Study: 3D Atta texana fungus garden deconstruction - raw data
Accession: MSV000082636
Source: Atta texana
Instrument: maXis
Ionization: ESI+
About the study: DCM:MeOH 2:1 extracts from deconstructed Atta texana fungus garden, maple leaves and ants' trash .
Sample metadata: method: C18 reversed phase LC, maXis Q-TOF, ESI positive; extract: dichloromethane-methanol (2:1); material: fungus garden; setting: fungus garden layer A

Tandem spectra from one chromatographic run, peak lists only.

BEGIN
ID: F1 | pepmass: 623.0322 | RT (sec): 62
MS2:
(125.9910,4),(269.9372,4),(289.9408,5),(290.9283,4),(291.9403,4),
(331.9536,12),(351.9591,9),(353.9581,4),(393.9709,22),(413.9790,13),
(415.9720,14),(455.9875,17),(457.9825,6),(475.9924,20),(477.9883,38),
(478.9873,5),(540.0052,95),(541.0067,11),(558.0164,33),(623.0304,100)
END

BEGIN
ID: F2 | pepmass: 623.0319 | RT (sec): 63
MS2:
(289.9441,7),(290.9265,4),(291.9377,4),(331.9537,12),(351.9602,9),
(353.9557,5),(373.9642,4),(393.9696,20),(395.9641,5),(413.9772,13),
(415.9724,14),(455.9877,18),(457.9839,5),(475.9929,21),(477.9894,38),
(478.9878,5),(540.0057,96),(541.0095,12),(558.0171,31),(623.0314,100)
END

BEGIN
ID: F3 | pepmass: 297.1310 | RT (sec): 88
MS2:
(109.0672,8),(111.0437,10),(119.0454,21),(125.0950,8),(133.1021,11),
(135.1195,8),(136.0754,100),(137.0820,16),(144.0801,7),(149.0955,8),
(162.0553,7),(180.0646,19),(203.1056,8),(217.1283,9),(218.0765,8),
(233.1203,8),(234.1222,9),(241.0994,11),(278.1056,7),(278.1383,8),
(295.1325,14),(297.1331,25)
END

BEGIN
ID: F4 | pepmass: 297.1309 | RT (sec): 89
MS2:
(107.0535,15),(110.0651,10),(119.0507,11),(120.0833,10),(134.0621,8),
(136.0750,100),(137.0787,22),(147.0813,8),(147.1202,10),(149.0550,10),
(151.0427,10),(171.0758,13),(180.0666,39),(185.1013,8),(199.1173,19),
(200.0084,10),(217.0380,11),(232.0956,15),(238.1396,9),(260.1682,11),
(295.1224,13),(297.1306,55)
END

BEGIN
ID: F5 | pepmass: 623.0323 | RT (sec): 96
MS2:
(289.9442,7),(331.9534,11),(333.9484,4),(351.9592,8),(353.9556,5),
(373.9637,5),(393.9702,23),(413.9777,15),(415.9731,13),(455.9890,19),
(457.9823,7),(475.9931,21),(477.9893,40),(540.0059,100),(541.0094,11),
(558.0162,33),(559.0183,4),(623.0318,95)
END

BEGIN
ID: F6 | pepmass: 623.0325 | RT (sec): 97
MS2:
(287.9490,5),(289.9432,7),(290.9276,4),(329.9575,4),(331.9545,10),
(333.9500,4),(351.9617,9),(353.9576,4),(393.9717,22),(395.9679,4),
(413.9792,14),(415.9713,14),(455.9884,20),(457.9844,6),(475.9939,24),
(477.9894,36),(540.0062,100),(541.0081,12),(558.0168,35),(559.0198,4),
(623.0318,91)
END

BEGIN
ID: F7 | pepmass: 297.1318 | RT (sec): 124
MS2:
(95.0896,7),(108.0816,7),(119.0517,24),(122.0715,8),(127.0530,7),
(128.9849,7),(133.1030,8),(136.0764,100),(137.0807,25),(155.0545,7),
(161.0977,7),(179.0672,8),(182.1292,7),(187.1143,8),(195.0332,7),
(205.0137,9),(211.1496,8),(235.1372,7),(251.0910,9),(278.0344,7),
(295.1166,13),(297.1323,62)
END

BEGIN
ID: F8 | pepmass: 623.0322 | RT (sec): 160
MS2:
(269.9367,5),(287.9474,6),(289.9417,7),(290.9268,5),(291.9390,4),
(329.9564,5),(331.9534,14),(351.9608,9),(353.9550,5),(393.9706,23),
(395.9670,4),(413.9764,15),(415.9721,13),(455.9878,22),(457.9823,6),
(475.9942,24),(477.9891,41),(540.0056,100),(541.0083,12),(558.0165,34),
(559.0186,5),(623.0319,90)
END

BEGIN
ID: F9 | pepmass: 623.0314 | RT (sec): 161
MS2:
(287.9479,4),(289.9428,8),(290.9268,5),(331.9532,13),(333.9494,5),
(351.9591,10),(353.9546,5),(393.9704,21),(395.9658,5),(413.9775,17),
(415.9720,14),(455.9875,21),(457.9818,7),(475.9941,24),(477.9893,38),
(478.9886,4),(540.0061,100),(541.0092,13),(558.0169,34),(623.0314,87)
END

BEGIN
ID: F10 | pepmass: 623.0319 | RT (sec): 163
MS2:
(287.9482,4),(289.9442,6),(331.9536,11),(333.9492,4),(351.9602,7),
(353.9541,5),(393.9703,22),(395.9671,5),(413.9758,14),(415.9721,15),
(455.9862,20),(457.9831,5),(475.9927,21),(477.9893,39),(478.9865,5),
(540.0052,100),(541.0088,13),(558.0154,35),(623.0306,98)
END

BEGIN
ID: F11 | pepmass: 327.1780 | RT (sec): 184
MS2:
(95.0272,4),(135.0817,6),(149.0924,4),(151.1131,6),(157.0966,7),
(159.1151,5),(163.1112,5),(193.1197,4),(209.0927,5),(263.1290,4),
(263.1602,6),(265.1759,16),(307.1506,15),(309.1743,9),(325.1256,8),
(325.1621,100),(327.1765,59)
END

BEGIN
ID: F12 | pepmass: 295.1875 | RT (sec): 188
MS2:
(121.0637,11),(125.0591,12),(131.0831,15),(135.0802,15),(136.0641,18),
(137.0638,15),(143.0852,11),(145.0973,12),(151.0417,9),(157.1040,16),
(159.1151,10),(167.0900,9),(173.0956,16),(175.1124,11),(175.1516,10),
(178.0910,9),(178.1238,18),(181.1272,12),(234.1138,11),(252.1954,25),
(277.1060,11),(295.1867,100)
END

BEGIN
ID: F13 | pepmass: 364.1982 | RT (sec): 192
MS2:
(120.0818,6),(136.0622,100),(137.0462,13),(175.1122,4),(193.1228,9),
(364.1986,22)
END

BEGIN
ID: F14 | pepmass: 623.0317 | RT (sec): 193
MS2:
(289.9417,6),(291.9368,5),(325.1966,5),(331.9533,10),(333.9513,4),
(351.9619,6),(353.9547,4),(393.9705,20),(413.9767,11),(415.9706,12),
(455.9863,17),(457.9830,5),(475.9944,17),(477.9884,41),(478.9899,4),
(540.0048,95),(541.0067,12),(558.0155,32),(623.0304,100)
END

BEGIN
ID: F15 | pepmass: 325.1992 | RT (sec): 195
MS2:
(95.0502,8),(109.0667,12),(133.0997,8),(135.0832,13),(145.0997,8),
(147.0836,10),(149.0935,9),(151.0803,9),(159.0856,8),(163.1101,11),
(165.1016,9),(173.1295,8),(175.1119,8),(176.0367,8),(187.1121,8),
(189.0909,8),(204.0990,9),(225.1646,10),(263.1603,9),(323.1435,23),
(323.1817,8),(325.1960,100)
END

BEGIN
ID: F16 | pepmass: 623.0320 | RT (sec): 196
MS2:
(287.9487,5),(289.9429,8),(290.0663,13),(331.9532,13),(333.9490,4),
(351.9602,8),(353.9551,6),(355.1719,8),(373.9641,4),(393.9698,22),
(395.9673,5),(413.9772,13),(415.9724,15),(455.9865,20),(457.9859,6),
(475.9925,23),(477.9888,37),(478.9868,4),(540.0060,99),(541.0076,12),
(558.0158,35),(623.0322,100)
END

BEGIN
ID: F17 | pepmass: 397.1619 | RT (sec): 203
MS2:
(166.0503,26),(180.0654,10),(222.1126,100),(223.1177,8),(395.1704,4),
(395.2064,9)
END

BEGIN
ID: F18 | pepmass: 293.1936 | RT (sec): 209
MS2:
(156.1395,4),(194.0847,6),(212.0955,13),(230.1059,91),(231.1081,11),
(248.1160,100),(249.1188,12),(257.1179,33),(275.1285,9)
END

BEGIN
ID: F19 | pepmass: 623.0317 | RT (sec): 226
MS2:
(287.9456,4),(289.9427,6),(291.9388,4),(329.9583,4),(331.9542,11),
(333.9482,5),(351.9610,8),(373.9640,5),(393.9704,20),(395.9646,4),
(413.9759,15),(415.9725,13),(455.9856,20),(457.9824,6),(475.9933,26),
(477.9888,39),(478.9819,4),(540.0052,100),(541.0062,12),(558.0153,34),
(623.0303,95)
END

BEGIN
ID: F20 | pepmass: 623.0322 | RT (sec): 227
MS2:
(269.9373,5),(287.9468,5),(289.9438,7),(290.9269,5),(329.9588,5),
(331.9544,11),(351.9601,11),(353.9550,5),(373.9640,5),(393.9719,24),
(395.9654,6),(413.9768,17),(415.9726,15),(455.9875,22),(457.9827,5),
(475.9926,23),(477.9891,41),(478.9865,6),(540.0056,100),(541.0087,12),
(558.0170,36),(623.0312,94)
END

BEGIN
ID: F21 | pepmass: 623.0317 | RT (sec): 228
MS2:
(287.9471,4),(289.9422,6),(331.9535,10),(351.9600,8),(353.9553,4),
(393.9704,23),(395.9650,4),(413.9757,15),(415.9719,14),(455.9879,20),
(457.9822,6),(475.9933,22),(477.9890,37),(478.9879,4),(540.0064,100),
(541.0099,12),(558.0173,34),(623.0314,94)
END

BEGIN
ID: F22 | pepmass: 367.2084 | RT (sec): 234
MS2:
(119.0899,5),(159.1158,5),(165.0886,4),(166.0504,20),(204.1001,6),
(222.1119,100),(223.1170,13),(365.1879,4),(365.2257,4),(367.2060,11)
END

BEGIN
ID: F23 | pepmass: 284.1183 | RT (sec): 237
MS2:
(103.0562,7),(107.0865,11),(109.0650,11),(111.0794,8),(121.0649,9),
(121.1034,8),(123.1175,9),(131.0826,10),(133.1029,8),(135.1127,8),
(149.0931,13),(159.1159,9),(161.0086,8),(173.1289,10),(179.1063,7),
(181.0963,11),(185.1379,20),(194.0746,7),(205.1178,8),(209.0499,7),
(247.2395,8),(284.1158,100)
END

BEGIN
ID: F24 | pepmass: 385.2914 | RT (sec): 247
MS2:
(95.0862,19),(107.0850,23),(109.1017,16),(121.1034,14),(123.0804,19),
(131.0823,15),(133.1002,13),(135.1185,13),(137.0972,13),(147.1174,17),
(151.1122,32),(159.1141,14),(163.0769,23),(181.0865,13),(185.1313,13),
(197.1142,25),(205.1287,16),(221.1209,15),(269.2195,14),(383.2086,13),
(383.2738,27),(385.2924,100)
END

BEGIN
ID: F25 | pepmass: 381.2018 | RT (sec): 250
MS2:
(166.0497,37),(180.0646,19),(204.1017,10),(222.1119,100),(223.1156,11)
END

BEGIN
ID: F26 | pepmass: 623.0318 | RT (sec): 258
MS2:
(125.9911,5),(269.9366,5),(289.9435,6),(290.9270,4),(329.9581,4),
(331.9539,12),(351.9605,9),(373.9653,5),(393.9708,21),(395.9657,5),
(413.9769,14),(415.9729,15),(455.9884,21),(457.9843,6),(475.9929,23),
(477.9886,41),(478.9886,5),(540.0065,100),(541.0076,12),(558.0167,35),
(559.0200,4),(623.0314,97)
END

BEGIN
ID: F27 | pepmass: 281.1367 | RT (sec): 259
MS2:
(95.0840,4),(105.0701,8),(120.0416,5),(136.0770,5),(153.0422,11),
(157.1067,5),(165.0890,4),(166.0484,53),(180.0642,47),(205.1579,6),
(222.1128,100),(223.1180,5),(279.2430,7)
END

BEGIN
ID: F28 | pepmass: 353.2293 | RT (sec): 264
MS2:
(117.0738,6),(133.0996,6),(135.1204,10),(143.0887,7),(145.0989,6),
(147.1168,10),(149.1324,6),(157.1028,7),(159.1150,13),(165.1274,6),
(173.1371,7),(185.1341,6),(189.1649,7),(191.1435,6),(192.1037,7),
(196.1309,6),(253.1943,8),(259.1720,6),(287.1146,6),(351.1711,7),
(351.2104,13),(353.2276,100)
END

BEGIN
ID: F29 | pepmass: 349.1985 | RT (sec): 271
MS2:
(95.0864,7),(105.0674,9),(107.0873,9),(121.0659,13),(121.1004,6),
(133.1024,9),(135.1171,10),(137.0988,7),(139.0766,8),(140.1184,7),
(147.1139,9),(159.1153,11),(209.1195,11),(221.1145,6),(244.2039,6),
(262.2179,11),(287.1083,7),(290.2065,13),(308.2240,15),(316.1860,10),
(347.1822,7),(349.1982,100)
END

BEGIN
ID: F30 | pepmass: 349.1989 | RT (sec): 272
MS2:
(95.0880,11),(98.0591,7),(107.0807,8),(110.0333,6),(121.1012,8),
(131.0847,12),(135.1164,7),(137.1334,9),(143.0817,10),(145.1042,13),
(148.1201,7),(157.0980,10),(176.1038,8),(179.1064,8),(187.1445,10),
(201.1258,12),(215.1774,8),(232.1024,7),(251.1276,7),(329.2931,11),
(347.1903,9),(349.1987,100)
END
